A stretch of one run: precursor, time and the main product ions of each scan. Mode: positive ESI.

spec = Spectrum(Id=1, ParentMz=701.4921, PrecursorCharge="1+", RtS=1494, x=[683.4556, 666.6167, 665.5233, 657.4899, 656.5014, 655.3060, 654.5903, 653.9286, 591.4003, 518.3630], h=[100, 13, 41, 27, 18, 30, 15, 18, 22, 25])

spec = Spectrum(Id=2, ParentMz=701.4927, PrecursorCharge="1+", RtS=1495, x=[701.4873, 683.5086, 666.3805, 665.4858, 658.5353, 657.3865, 656.0914, 655.2510, 654.1191, 591.4302], h=[100, 48, 11, 26, 10, 28, 10, 17, 10, 12])

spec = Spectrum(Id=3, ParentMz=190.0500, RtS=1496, x=[149.9113, 148.9848, 144.9646], h=[10, 100, 22])

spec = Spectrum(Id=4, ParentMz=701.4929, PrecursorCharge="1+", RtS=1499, x=[684.4296, 683.5042, 666.4203, 665.3850, 657.4432, 656.2415, 654.8276, 591.3862, 574.2632, 475.1479], h=[17, 100, 29, 64, 71, 20, 47, 37, 20, 17])

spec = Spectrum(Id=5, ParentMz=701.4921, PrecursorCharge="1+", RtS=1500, x=[684.6102, 683.4389, 666.3411, 665.4374, 658.5097, 657.5901, 655.4818, 591.5313, 475.2148, 457.2540], h=[23, 100, 22, 55, 28, 53, 37, 20, 17, 31])

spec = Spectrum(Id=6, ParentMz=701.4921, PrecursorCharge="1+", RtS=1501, x=[683.4585, 666.2293, 665.2941, 659.3770, 658.5708, 657.5102, 656.4949, 654.9513, 457.1483, 431.2051], h=[100, 12, 35, 13, 15, 38, 13, 11, 12, 11])

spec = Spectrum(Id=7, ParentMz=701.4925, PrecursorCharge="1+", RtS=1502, x=[684.6093, 683.4157, 666.3658, 665.3279, 658.3742, 657.5213, 654.8665, 641.3033, 591.5079, 518.3328], h=[15, 100, 19, 34, 14, 64, 22, 13, 12, 12])

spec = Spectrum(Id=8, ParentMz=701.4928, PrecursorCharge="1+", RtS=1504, x=[684.5175, 683.4169, 666.2975, 665.4623, 658.5711, 657.4257, 655.0240, 632.3154, 475.2474, 457.3109], h=[20, 100, 15, 51, 22, 63, 20, 16, 18, 23])

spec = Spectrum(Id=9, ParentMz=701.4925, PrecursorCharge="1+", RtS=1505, x=[683.5780, 681.5607, 665.4422, 659.4301, 657.4489, 654.8834, 591.5316, 572.3903, 457.3461, 431.2843], h=[100, 15, 87, 13, 64, 37, 29, 15, 21, 20])

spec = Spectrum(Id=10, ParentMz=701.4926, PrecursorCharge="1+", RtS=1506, x=[684.5344, 683.5275, 666.4624, 665.4368, 658.4175, 657.2819, 655.6813, 654.9124, 617.6069, 457.3326], h=[28, 100, 33, 95, 36, 69, 25, 38, 22, 28])

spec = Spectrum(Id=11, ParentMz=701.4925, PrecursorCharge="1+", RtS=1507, x=[684.4253, 683.4707, 666.4630, 665.3945, 657.3948, 655.2492, 591.5748, 574.5449, 475.3632, 457.2481], h=[33, 100, 23, 65, 61, 34, 20, 32, 21, 33])

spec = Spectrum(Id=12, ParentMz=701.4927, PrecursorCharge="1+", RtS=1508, x=[683.3572, 666.3038, 665.3434, 658.5734, 657.4606, 655.7706, 654.9812, 654.0615, 591.4208, 458.1125], h=[100, 27, 36, 28, 60, 27, 37, 19, 28, 19])

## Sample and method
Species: Thalassiosira pseudonana
Instrument: Thermo Scientific LTQ FT Ultra
Sample: extract: 90:10 water:acetonitrile; method: reverse phase LC, LTQ FT Ultra, ESI positive
Study: MetaboLights MTBLS144 - GNPS Dissolved organic matter produced by Thalassiosira pseudonana
